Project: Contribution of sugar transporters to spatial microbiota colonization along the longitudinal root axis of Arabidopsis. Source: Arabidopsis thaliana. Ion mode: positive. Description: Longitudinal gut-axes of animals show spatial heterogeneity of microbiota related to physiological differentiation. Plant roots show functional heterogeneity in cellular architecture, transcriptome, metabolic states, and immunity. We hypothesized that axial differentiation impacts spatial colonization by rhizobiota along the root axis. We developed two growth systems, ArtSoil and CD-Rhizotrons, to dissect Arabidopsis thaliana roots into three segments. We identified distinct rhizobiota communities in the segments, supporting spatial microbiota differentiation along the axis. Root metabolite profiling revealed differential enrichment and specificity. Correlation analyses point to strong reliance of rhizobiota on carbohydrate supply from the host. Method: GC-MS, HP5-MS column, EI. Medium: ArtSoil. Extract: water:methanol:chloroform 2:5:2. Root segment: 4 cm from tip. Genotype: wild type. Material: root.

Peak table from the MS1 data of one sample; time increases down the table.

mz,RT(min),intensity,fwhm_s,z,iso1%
192.989,21.28,2.7e3,1,-,-
133.015,21.29,5.0e3,12,-,-
129.033,21.29,2.5e3,4,-,-
217.096,21.29,1.5e4,3,1,26
239.085,21.29,8.1e3,1,1,16
191.087,21.29,4.0e3,6,-,-
319.149,21.29,2.4e3,3,-,-
331.145,21.29,2.2e3,1,-,-
179.066,21.30,3.2e3,1,-,-
129.068,21.30,4.0e3,8,-,-
327.020,21.35,6.4e3,2,-,-
133.012,21.35,5.0e3,8,-,-
131.033,21.35,4.8e3,42,-,-
133.042,21.35,3.4e3,5,-,-
207.155,21.35,2.8e3,14,-,-
295.095,21.36,1.5e4,2,-,-
266.997,21.36,1.1e4,3,-,-
400.978,21.36,9.6e3,2,1,35
415.028,21.36,9.4e3,2,1,42
369.112,21.36,9.1e3,2,1,35
324.981,21.36,6.7e3,3,1,35
296.096,21.36,5.2e3,2,-,-
398.997,21.36,4.2e3,2,1,39
339.032,21.36,3.4e3,2,1,28
279.064,21.36,3.1e3,2,-,-
474.995,21.36,2.9e3,2,1,44
218.100,21.36,2.7e3,2,-,-
297.096,21.36,2.7e3,2,-,-
205.046,21.36,2.4e3,1,-,-
489.047,21.36,2.4e3,2,-,-
433.075,21.36,2.4e3,2,1,32
327.960,21.36,2.4e3,3,-,-
326.962,21.36,8.5e3,3,-,-
265.015,21.36,6.4e3,4,1,30
577.111,21.36,4.1e3,2,1,59
147.170,21.36,4.1e3,6,-,-
328.021,21.36,2.2e3,2,-,-
191.083,21.37,2.9e3,4,-,-
225.038,21.37,2.7e3,8,-,-
218.097,21.38,2.7e3,6,-,-
